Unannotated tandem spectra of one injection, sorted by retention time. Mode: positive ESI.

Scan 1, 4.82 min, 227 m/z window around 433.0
m_z = [55.0546,59.0607,100.1156,186.1127,210.1491,98.9877,82.0727,173.1287,215.0974,83.0931,228.1597,111.0442,337.2121,154.0863,83.0568,100.0792,57.0702,227.1756,70.0653,62.9293,91.0595,149.0236,395.2150,182.1543,391.1213,67.0544,114.0915,71.0857,79.0591,110.0602,98.0999,281.1080,355.2225,81.0774,95.0536,69.0700]
y = [100,88,58,48,46,29,28,23,22,20,18,17,16,16,16,15,14,14,14,13,13,11,11,11,11,10,10,10,10,9,9,9,9,9,8,8]

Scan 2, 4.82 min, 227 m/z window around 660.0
m_z = [599.4019,182.1543,100.1156,600.4053,621.3835,112.8958,111.0442,80.9553,210.1491,237.0794,622.3873,114.8932,128.0707,83.0932,55.0546,91.0629,581.3914,59.0607,154.0864,96.9252,100.0792,128.9536,136.0619,183.1574,88.9843,601.4083,147.0032,70.0653,112.0758,371.1012,85.0352,73.0470,167.0555,97.0318,164.9210,126.0914]
y = [100,51,35,34,28,27,15,13,12,11,11,10,10,10,10,10,9,9,9,8,8,8,7,7,7,7,6,5,5,5,5,5,5,4,4,4]

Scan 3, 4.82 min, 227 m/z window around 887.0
m_z = [112.8959,114.8932,96.9252,80.9553,91.0627,139.9149,167.0557,98.9224,152.0569,112.0506,88.9843,85.0353,237.0797,82.9525,299.0622,162.9769,136.0619,73.0469,147.0031,126.0552,81.0409,145.0496,164.9206,127.0390,285.0099,103.0156,204.8318,97.0318,325.1130,239.0954,128.9537,116.8913,123.9410,94.9340,172.0347,359.0285]
y = [100,38,31,25,14,13,11,10,10,9,9,9,9,9,8,8,7,6,6,6,6,6,6,6,6,6,5,5,5,5,5,5,4,4,4,4]

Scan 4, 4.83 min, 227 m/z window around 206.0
m_z = [100.1156,55.0546,140.0344,59.0607,82.0727,122.0238,98.9789,62.9293,95.0536,83.0567,83.0931,71.0492,67.0544,85.0352,116.9860,69.0337,89.0659,91.0595,65.0388,136.0620,58.0654,79.0591,111.0443,72.9372,112.0395,64.9275,59.0495,69.0701,70.0653,55.0182,150.9689,81.0773,101.0621,53.0390,182.1907,53.0026]
y = [100,57,44,33,23,22,22,22,19,18,17,17,17,16,16,15,15,14,14,14,13,13,13,13,13,12,12,12,12,11,11,11,11,10,10,9]

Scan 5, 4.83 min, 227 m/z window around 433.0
m_z = [55.0546,59.0607,100.1156,186.1127,210.1492,82.0727,173.1287,98.9877,215.0974,228.1598,83.0932,154.0865,337.2124,83.0568,111.0442,100.0793,57.0702,227.1756,91.0595,395.2147,70.0653,391.1214,62.9293,67.0545,149.0236,182.1543,114.0915,110.0602,79.0592,69.0701,71.0857,69.0337,98.0999,81.0774,56.0499,355.2224]
y = [100,95,54,53,45,29,28,26,22,19,19,17,16,15,15,14,14,14,13,13,13,12,12,11,10,10,9,9,9,9,9,8,8,8,8,8]

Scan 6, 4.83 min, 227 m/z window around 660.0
m_z = [599.4022,182.1543,100.1156,600.4053,621.3840,112.8958,111.0442,80.9553,55.0546,91.0626,114.8931,210.1492,100.0793,237.0795,622.3879,59.0607,128.0708,83.0932,581.3926,96.9252,88.9843,601.4078,128.9537,154.0865,136.0620,183.1579,70.0653,82.9525,73.0469,97.0319,147.0030,162.9769,371.1019,139.9149,85.0353,112.0758]
y = [100,56,42,32,32,24,16,14,13,13,12,12,11,11,10,10,10,10,9,9,9,9,8,7,6,6,6,6,6,5,5,5,5,5,5,5]

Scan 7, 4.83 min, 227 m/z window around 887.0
m_z = [112.8959,114.8933,96.9252,80.9553,139.9149,91.0627,98.9224,88.9843,147.0033,299.0624,73.0470,237.0792,152.0570,82.9525,136.0622,167.0557,145.0497,162.9769,239.0948,85.0353,164.9207,188.9026,112.0508,103.0156,97.0321,127.0394,163.0604,833.2396,128.9539,285.0103,94.9341,178.9512,126.0552,325.1133,355.0712,204.8318]
y = [100,37,35,23,19,17,13,12,11,11,11,11,11,10,10,9,9,9,9,8,8,8,7,6,6,6,6,5,5,5,5,5,5,4,4,4]

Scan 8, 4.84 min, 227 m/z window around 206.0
m_z = [100.1156,55.0546,59.0607,140.0344,82.0726,98.9788,62.9293,83.0931,83.0567,95.0535,85.0352,67.0544,89.0658,122.0238,58.0654,91.0595,69.0337,136.0620,116.9860,71.0493,65.0388,111.0442,53.0390,70.0653,79.0591,150.9691,59.0495,81.0773,72.9372,56.9651,69.0700,112.0394,51.0234,53.0026,64.9274,101.0621]
y = [100,56,38,36,24,24,22,20,20,18,17,16,15,15,14,14,13,13,13,13,13,12,12,12,12,12,11,11,11,11,10,10,10,9,9,9]

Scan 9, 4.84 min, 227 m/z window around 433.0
m_z = [55.0546,59.0607,100.1156,186.1128,210.1492,173.1288,82.0727,98.9877,215.0975,83.0932,228.1598,337.2126,154.0865,83.0568,111.0443,100.0793,57.0702,70.0653,227.1757,91.0595,62.9293,395.2154,182.1543,71.0857,67.0545,391.1216,110.0602,149.0236,79.0591,358.2341,281.1082,95.0536,81.0774,355.2228,114.0916,69.0701]
y = [100,82,60,58,46,33,31,31,23,21,18,17,17,17,16,16,15,15,15,15,13,11,11,11,11,11,11,10,10,10,9,9,9,9,9,8]

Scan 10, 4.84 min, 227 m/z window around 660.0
m_z = [599.4023,182.1543,100.1156,600.4055,112.8959,621.3840,111.0442,80.9553,91.0627,55.0546,96.9253,83.0932,114.8932,210.1491,100.0792,622.3878,59.0607,237.0797,128.0708,581.3910,154.0865,601.4084,147.0032,88.9844,128.9537,136.0619,112.0758,73.0469,183.1576,97.0318,70.0653,371.1016,144.9279,139.9149,85.0353,223.0638]
y = [100,53,40,34,27,26,17,14,14,13,12,11,11,10,10,10,10,9,9,9,9,8,8,8,7,7,6,6,6,6,6,5,5,5,5,5]

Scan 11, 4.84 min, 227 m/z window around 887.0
m_z = [112.8959,114.8932,96.9253,80.9553,91.0627,139.9149,88.9844,152.0568,98.9225,145.0499,85.0353,167.0557,147.0031,112.0507,136.0621,237.0798,164.9207,299.0623,163.0604,82.9525,73.0469,325.1137,128.9536,188.9025,239.0950,162.9768,116.8912,97.0318,156.9544,81.0410,225.0435,103.0155,285.0099,127.0391,204.8319,94.9340]
y = [100,41,32,23,15,15,13,10,10,10,9,9,9,9,8,8,8,7,7,7,7,6,6,6,6,6,6,6,6,5,5,5,5,5,4,4]

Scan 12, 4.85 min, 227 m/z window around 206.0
m_z = [100.1156,55.0546,59.0607,98.9788,140.0344,62.9293,82.0727,95.0536,83.0931,83.0568,116.9861,111.0442,89.0659,71.0493,85.0353,67.0544,136.0620,72.9372,58.0655,79.0592,91.0595,69.0337,150.9691,53.0390,65.0388,55.0182,70.0653,56.9651,122.0238,69.0701,101.0621,59.0495,100.0792,64.9275,93.0742,51.0234]
y = [100,51,30,22,21,21,19,18,16,16,14,14,14,13,13,13,12,12,11,11,11,11,11,10,10,10,10,10,10,10,10,9,9,9,8,8]

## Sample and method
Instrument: Q Exactive HF-X
Method: Q Exactive HF-X Orbitrap, ESI positive, DIA
Run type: blank
Dataset: MCOH LC-Orbitrap HRMS ESI+ POC Dataset
Tags: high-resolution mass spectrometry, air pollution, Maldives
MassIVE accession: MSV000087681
